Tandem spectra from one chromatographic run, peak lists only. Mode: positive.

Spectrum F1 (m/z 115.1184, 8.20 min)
peak_mz: [56.0498, 58.0654, 87.0917]
int: [136, 999, 647]

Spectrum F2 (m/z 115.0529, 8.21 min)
peak_mz: [56.0498, 58.0654, 87.0917]
int: [125, 999, 634]

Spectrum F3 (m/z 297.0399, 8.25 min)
peak_mz: [113.0709, 171.0215, 187.0164, 189.0321, 215.0112, 228.0199, 233.0218, 256.0378, 281.0504, 283.0302]
int: [554, 501, 337, 264, 999, 125, 470, 135, 131, 215]

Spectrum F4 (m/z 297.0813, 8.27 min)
peak_mz: [73.0469, 91.0574, 113.0708, 171.0213, 187.0164, 189.0317, 215.0113, 233.0219, 281.0500, 283.0300]
int: [117, 125, 356, 576, 307, 315, 801, 435, 579, 999]

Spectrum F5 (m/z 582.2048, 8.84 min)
peak_mz: [62.9819, 137.0007, 211.0190, 355.0701, 467.1045, 468.1029, 541.1204, 542.1190]
int: [999, 195, 60, 71, 69, 55, 160, 133]

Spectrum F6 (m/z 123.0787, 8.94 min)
peak_mz: [81.0448, 82.0525, 123.0789]
int: [68, 999, 77]

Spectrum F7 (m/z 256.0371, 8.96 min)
peak_mz: [113.0710, 171.0215, 173.0827, 187.0169, 189.0322, 205.0270, 214.1084, 215.0113, 215.1052, 233.0226]
int: [670, 999, 156, 602, 486, 170, 475, 672, 89, 278]

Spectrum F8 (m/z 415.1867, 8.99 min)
peak_mz: [57.0703, 59.9905, 87.0998, 92.9009, 116.0529, 140.9913, 172.1154, 223.2696, 303.8498, 415.1890]
int: [192, 152, 32, 35, 999, 32, 857, 33, 35, 53]

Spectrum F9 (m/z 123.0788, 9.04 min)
peak_mz: [81.0448, 82.0526, 123.0789]
int: [47, 999, 72]

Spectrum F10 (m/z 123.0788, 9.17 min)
peak_mz: [81.0447, 82.0525, 123.0788]
int: [47, 999, 56]

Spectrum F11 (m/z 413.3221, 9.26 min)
peak_mz: [154.0189, 184.8960, 237.2991, 371.1638, 372.1658, 373.1572, 413.3239]
int: [16, 13, 18, 207, 143, 23, 999]

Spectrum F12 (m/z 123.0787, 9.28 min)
peak_mz: [54.0342, 81.0447, 82.0526, 95.0603, 123.0788]
int: [30, 76, 999, 46, 49]

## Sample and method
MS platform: Q Exactive
Study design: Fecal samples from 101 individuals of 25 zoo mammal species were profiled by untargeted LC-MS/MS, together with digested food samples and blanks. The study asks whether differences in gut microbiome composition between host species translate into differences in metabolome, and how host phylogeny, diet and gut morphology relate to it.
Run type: blank
Method: LC-MS/MS, Q Exactive, DDA
Study: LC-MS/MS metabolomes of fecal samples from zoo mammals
